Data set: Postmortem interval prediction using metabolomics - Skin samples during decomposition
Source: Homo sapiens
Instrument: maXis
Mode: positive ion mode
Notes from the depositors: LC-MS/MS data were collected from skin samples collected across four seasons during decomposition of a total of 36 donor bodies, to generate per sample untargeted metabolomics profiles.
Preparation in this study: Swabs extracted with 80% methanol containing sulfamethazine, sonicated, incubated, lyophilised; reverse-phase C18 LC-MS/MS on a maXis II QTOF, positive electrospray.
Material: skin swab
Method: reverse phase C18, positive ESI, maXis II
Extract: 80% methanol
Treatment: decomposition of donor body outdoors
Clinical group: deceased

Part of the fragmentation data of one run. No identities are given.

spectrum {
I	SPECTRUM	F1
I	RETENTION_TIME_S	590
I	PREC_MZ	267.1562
mass/charge|relative abundance
111.066|166
212.115|87
233.081|130
250.218|55
265.129|125
267.155|999
}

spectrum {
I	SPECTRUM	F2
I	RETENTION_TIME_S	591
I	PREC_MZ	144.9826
mass/charge|relative abundance
103.943|135
104.959|138
121.963|999
122.117|42
122.968|216
123.968|138
131.953|131
}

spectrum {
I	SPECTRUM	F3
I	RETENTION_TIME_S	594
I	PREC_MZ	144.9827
mass/charge|relative abundance
100.079|54
103.958|197
121.965|999
123.953|87
131.964|160
144.980|626
}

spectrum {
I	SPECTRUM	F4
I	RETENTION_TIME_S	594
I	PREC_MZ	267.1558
mass/charge|relative abundance
100.076|999
245.777|643
249.163|944
}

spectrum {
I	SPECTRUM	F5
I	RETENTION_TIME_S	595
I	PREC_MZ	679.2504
mass/charge|relative abundance
184.076|89
337.110|476
338.107|73
365.136|999
366.053|41
366.083|67
366.141|187
675.543|48
676.535|46
676.563|55
677.519|57
677.554|52
}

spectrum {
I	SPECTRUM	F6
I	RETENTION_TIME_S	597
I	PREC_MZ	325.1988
mass/charge|relative abundance
95.061|922
175.007|553
250.104|645
280.159|999
301.897|614
323.260|738
}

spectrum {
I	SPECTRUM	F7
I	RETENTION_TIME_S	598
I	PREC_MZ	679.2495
mass/charge|relative abundance
337.105|614
338.107|153
339.115|52
365.135|999
366.136|250
}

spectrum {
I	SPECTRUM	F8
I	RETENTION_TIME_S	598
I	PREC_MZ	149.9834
mass/charge|relative abundance
105.033|871
105.939|300
105.960|999
114.117|257
135.999|542
146.006|756
}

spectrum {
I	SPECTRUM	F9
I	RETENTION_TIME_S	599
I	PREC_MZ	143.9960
mass/charge|relative abundance
84.962|294
100.965|132
100.995|220
103.955|407
116.971|261
121.968|999
132.954|99
132.970|272
133.971|110
137.016|116
143.994|193
}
